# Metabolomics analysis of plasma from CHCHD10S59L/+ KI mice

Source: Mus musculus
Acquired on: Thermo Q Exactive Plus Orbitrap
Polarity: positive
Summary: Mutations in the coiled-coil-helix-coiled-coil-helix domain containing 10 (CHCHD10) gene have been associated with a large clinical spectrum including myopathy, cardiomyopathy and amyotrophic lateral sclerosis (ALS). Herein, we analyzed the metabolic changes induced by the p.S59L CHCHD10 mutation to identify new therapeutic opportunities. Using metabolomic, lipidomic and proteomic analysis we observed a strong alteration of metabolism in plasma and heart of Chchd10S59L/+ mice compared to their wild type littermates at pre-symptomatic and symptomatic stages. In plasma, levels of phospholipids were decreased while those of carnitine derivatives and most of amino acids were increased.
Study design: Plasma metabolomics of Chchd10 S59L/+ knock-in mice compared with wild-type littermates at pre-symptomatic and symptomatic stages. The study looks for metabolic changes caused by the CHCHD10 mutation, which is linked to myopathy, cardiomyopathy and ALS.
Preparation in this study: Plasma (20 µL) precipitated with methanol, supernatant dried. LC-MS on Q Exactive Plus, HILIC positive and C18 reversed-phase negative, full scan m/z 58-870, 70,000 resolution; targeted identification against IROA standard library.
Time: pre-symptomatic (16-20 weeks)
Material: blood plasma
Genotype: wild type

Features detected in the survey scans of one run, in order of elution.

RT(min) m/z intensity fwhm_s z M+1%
12.19 61.041 4.9e5 5 - -
12.19 455.756 2.9e5 5 - -
12.21 470.291 1.3e6 9 - -
12.22 74.097 8.0e5 72 - -
12.25 83.061 1.2e6 17 1 6
12.25 114.092 5.4e5 16 - -
12.25 60.045 5.4e5 21 - -
12.25 112.076 5.3e5 19 - -
12.26 184.074 1.0e6 4 - -
12.26 86.061 6.1e5 10 - -
12.26 448.783 5.9e5 4 - -
12.26 221.111 5.4e5 6 - -
12.26 463.042 2.9e5 3 2 48
12.26 489.741 5.2e5 3 2 37
12.26 530.348 4.2e5 2 - -
12.26 497.802 3.1e5 4 2 60
12.26 456.294 2.8e5 5 - -
12.27 448.748 1.0e6 6 - -
12.27 481.754 4.2e5 4 1 27
12.27 296.259 2.9e5 3 - -
12.27 473.773 2.8e5 4 - -
12.28 449.286 2.9e5 4 2 55
12.29 61.041 5.7e5 22 - -
12.29 490.794 1.0e6 5 2 53
12.29 468.781 6.0e5 10 - -
12.30 455.792 6.0e5 5 1 24
12.31 449.250 4.8e5 7 - -
12.31 489.787 6.4e5 6 2 65
12.31 469.283 3.9e5 11 - -
12.33 461.774 1.0e6 9 - -
12.33 442.761 4.9e5 10 2 31
12.33 483.281 8.9e5 9 - -
12.35 482.779 1.4e6 17 - -
12.35 462.275 6.3e5 9 - -
12.35 462.764 3.7e5 3 2 55
12.35 477.281 8.0e5 5 - -
12.37 454.766 4.0e5 7 2 65
12.37 476.779 1.7e6 5 1 19
12.41 460.766 3.0e5 6 - -
12.44 148.043 1.0e6 4 - -
12.44 205.082 8.6e5 5 1 9
12.44 474.764 5.1e5 5 2 51
12.44 408.180 3.7e5 5 - -
12.45 112.076 5.2e5 15 - -
12.46 86.061 5.4e5 9 - -
12.47 184.170 2.8e5 6 - -
12.49 441.252 3.3e5 11 - -
12.51 440.750 6.1e5 11 - -
12.51 469.753 2.8e5 9 2 49
12.51 483.787 1.2e6 9 2 56
12.53 422.195 3.0e5 4 1 27
12.54 477.281 1.7e6 10 - -
12.55 475.771 1.6e6 5 2 49
12.57 477.786 9.5e5 9 2 55
12.58 481.771 1.1e6 7 - -
12.59 112.076 5.1e5 4 - -
12.59 448.748 9.7e5 5 1 12
12.59 482.273 5.5e5 7 - -
12.60 86.061 5.3e5 10 - -
12.61 449.250 5.5e5 5 - -
12.61 61.041 5.2e5 2 - -
12.62 489.769 2.1e6 8 2 61
12.62 450.269 3.4e5 11 2 32
12.65 449.769 1.4e6 12 - -
12.65 440.768 3.0e5 14 - -
12.66 447.758 1.2e6 16 2 60
12.66 441.776 3.1e5 11 2 62
12.67 144.048 1.2e6 5 - -
12.67 83.061 1.2e6 16 - -
12.68 420.753 3.3e5 7 2 57
12.70 114.092 4.8e5 19 - -
12.71 230.151 1.1e6 5 1 10
12.71 440.750 9.4e5 9 2 50
12.75 484.270 2.8e5 14 - -
12.76 483.768 4.8e5 13 - -
12.77 112.076 5.1e5 16 - -
12.78 468.763 1.2e6 6 - -
12.78 446.750 2.9e5 13 2 80
12.78 86.061 5.4e5 10 - -
12.80 469.265 7.4e5 6 - -
12.81 61.041 5.2e5 4 - -
12.82 427.759 3.5e5 2 - -
12.84 428.745 1.6e6 7 1 6
12.84 455.249 6.1e5 7 - -
12.85 86.061 5.6e5 4 - -
12.87 429.245 3.9e5 7 - -
12.87 448.748 4.5e5 5 2 58
12.87 471.281 3.9e5 10 - -
12.90 61.041 5.2e5 5 - -
12.90 325.249 2.7e5 2 - -
12.91 244.166 6.5e5 5 1 14
12.92 456.257 1.5e6 10 2 37
12.92 470.779 7.3e5 11 - -
12.92 61.041 4.9e5 1 - -
12.94 146.981 4.5e5 139 - -
12.95 384.179 3.1e5 5 - -
12.95 114.092 4.9e5 5 1 8
12.95 434.767 4.2e5 3 2 57
12.97 86.061 5.2e5 9 - -
12.97 490.777 1.1e6 15 2 58
